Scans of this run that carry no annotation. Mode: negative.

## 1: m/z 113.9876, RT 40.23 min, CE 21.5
20-100%: [68.9941 / 69.9976 / 97.9298]
5-20%: [113.9873]

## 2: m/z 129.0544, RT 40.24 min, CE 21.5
20-100%: [85.0279 / 99.9245 / 129.0546]
5-20%: [77.1093]

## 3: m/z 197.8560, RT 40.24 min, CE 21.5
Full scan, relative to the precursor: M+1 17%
20-100%: [197.8557]
0-5%: [80.9535 / 81.0448 / 97.9300 / 136.1424]

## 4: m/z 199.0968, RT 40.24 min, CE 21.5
20-100%: [96.9247 / 97.9295 / 99.9240 / 110.9415 / 152.9150 / 154.8935 / 155.1066 / 155.8921 / 156.8936 / 199.0969]
5-20%: [137.0958 / 153.0898 / 155.0699 / 166.8908]

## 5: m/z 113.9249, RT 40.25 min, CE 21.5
20-100%: [113.9249]
5-20%: [68.9942 / 69.9976 / 97.9299]
0-5%: [70.8873]

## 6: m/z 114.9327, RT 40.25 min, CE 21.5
20-100%: [99.9243 / 114.9327]
5-20%: [97.9298]
0-5%: [68.9941]

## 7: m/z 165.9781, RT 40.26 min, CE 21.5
20-100%: [165.9780]
5-20%: [70.8484]
0-5%: [82.9687 / 117.8005]

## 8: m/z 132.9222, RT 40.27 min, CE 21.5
20-100%: [115.9193]
5-20%: [100.9322 / 132.9222]
0-5%: [116.9197]

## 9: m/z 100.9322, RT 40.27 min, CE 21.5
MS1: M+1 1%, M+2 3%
20-100%: [99.9243 / 100.9321]
5-20%: [100.9247]
0-5%: [100.9676]

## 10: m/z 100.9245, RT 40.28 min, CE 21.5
20-100%: [99.9243 / 100.9246 / 100.9321]
0-5%: [100.8983 / 100.9622]

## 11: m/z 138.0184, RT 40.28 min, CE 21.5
20-100%: [138.0184]
5-20%: [108.0206 / 115.1194]
0-5%: [59.0523 / 74.9791 / 99.9247]

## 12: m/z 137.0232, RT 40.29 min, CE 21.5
20-100%: [93.0331 / 137.0233]
0-5%: [109.0283]

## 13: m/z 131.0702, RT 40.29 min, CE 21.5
20-100%: [87.0437 / 99.9243 / 113.9249]
5-20%: [85.0644 / 98.9377 / 131.0701]
0-5%: [100.9100 / 113.0232 / 125.8940]

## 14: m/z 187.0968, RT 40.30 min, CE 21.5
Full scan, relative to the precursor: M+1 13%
20-100%: [125.0958 / 187.0969]
5-20%: [142.8970 / 143.8975 / 158.8920 / 159.8928]
0-5%: [59.0124 / 99.9237 / 113.9249 / 115.9188 / 125.0601 / 126.0992 / 143.1065 / 169.0863]

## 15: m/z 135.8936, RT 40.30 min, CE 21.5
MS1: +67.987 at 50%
20-100%: [135.8935]
5-20%: [71.0463 / 71.0505 / 99.9242]
0-5%: [108.0439]

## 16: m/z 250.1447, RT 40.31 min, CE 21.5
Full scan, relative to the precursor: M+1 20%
20-100%: [250.1447]
5-20%: [103.9189]
0-5%: [104.0364 / 147.8479]

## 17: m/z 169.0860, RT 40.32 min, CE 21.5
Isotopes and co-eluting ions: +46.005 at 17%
20-100%: [125.0959 / 169.0858]
5-20%: [71.0486 / 125.0592]
0-5%: [77.9960 / 126.0033 / 144.0486 / 151.9495]

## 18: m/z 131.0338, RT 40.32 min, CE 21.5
20-100%: [87.0437 / 99.9243 / 113.9250]
5-20%: [85.0645 / 131.0343]
0-5%: [80.0003 / 99.9299]

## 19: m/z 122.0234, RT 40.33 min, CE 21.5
20-100%: [94.0284 / 122.0235]
5-20%: [64.0494 / 96.9731]

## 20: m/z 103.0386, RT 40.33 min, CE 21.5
20-100%: [57.0332 / 59.0123 / 99.9244 / 100.9244 / 103.0386]
5-20%: [100.9309]

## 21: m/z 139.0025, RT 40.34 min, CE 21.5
20-100%: [95.9439 / 111.0074 / 132.0924 / 139.0025]

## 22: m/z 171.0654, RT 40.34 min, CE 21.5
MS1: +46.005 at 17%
20-100%: [127.0751 / 171.0664]
5-20%: [54.9687 / 72.9309 / 85.0275 / 100.0096 / 109.0641 / 111.0804 / 127.1112 / 134.9438 / 153.8757 / 159.1697]

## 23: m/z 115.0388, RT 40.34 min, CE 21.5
20-100%: [99.9243]
5-20%: [97.9298]
0-5%: [68.9942]

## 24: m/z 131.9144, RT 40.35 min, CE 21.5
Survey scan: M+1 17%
20-100%: [115.9194]
5-20%: [99.9242 / 100.9323]

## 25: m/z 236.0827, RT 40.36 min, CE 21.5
20-100%: [91.9298 / 103.9185 / 174.0082 / 176.0243 / 178.0407 / 199.8503 / 236.0825]
5-20%: [178.0532 / 190.9280]

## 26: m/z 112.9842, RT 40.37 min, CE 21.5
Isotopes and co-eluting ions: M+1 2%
20-100%: [68.9942]
5-20%: [112.9842]

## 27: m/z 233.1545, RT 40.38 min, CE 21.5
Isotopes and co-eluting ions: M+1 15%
20-100%: [233.1543]
0-5%: [62.0901 / 83.0486 / 83.1015 / 97.8634 / 159.0649 / 163.9411 / 188.9409]

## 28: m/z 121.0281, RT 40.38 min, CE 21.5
20-100%: [121.0282]
5-20%: [94.0283]
0-5%: [74.9799 / 84.0608 / 109.1381]

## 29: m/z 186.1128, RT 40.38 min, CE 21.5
20-100%: [125.0958 / 186.1126]
5-20%: [71.0431 / 142.8968 / 158.8920]
0-5%: [71.0473 / 99.9244 / 142.0938 / 169.0865]

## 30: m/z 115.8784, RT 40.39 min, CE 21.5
20-100%: [99.9243]
5-20%: [71.0794 / 115.8794]

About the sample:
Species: Solanum lycopersicum
Mass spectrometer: Thermo Q Exactive Plus Orbitrap
Study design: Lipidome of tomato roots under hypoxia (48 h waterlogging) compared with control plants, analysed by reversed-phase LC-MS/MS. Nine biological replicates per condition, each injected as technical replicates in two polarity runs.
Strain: Moneymaker
Extract: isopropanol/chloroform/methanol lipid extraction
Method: C30 reversed phase, negative mode
Treatment: hypoxia (48 h waterlogging)
Material: roots
Project: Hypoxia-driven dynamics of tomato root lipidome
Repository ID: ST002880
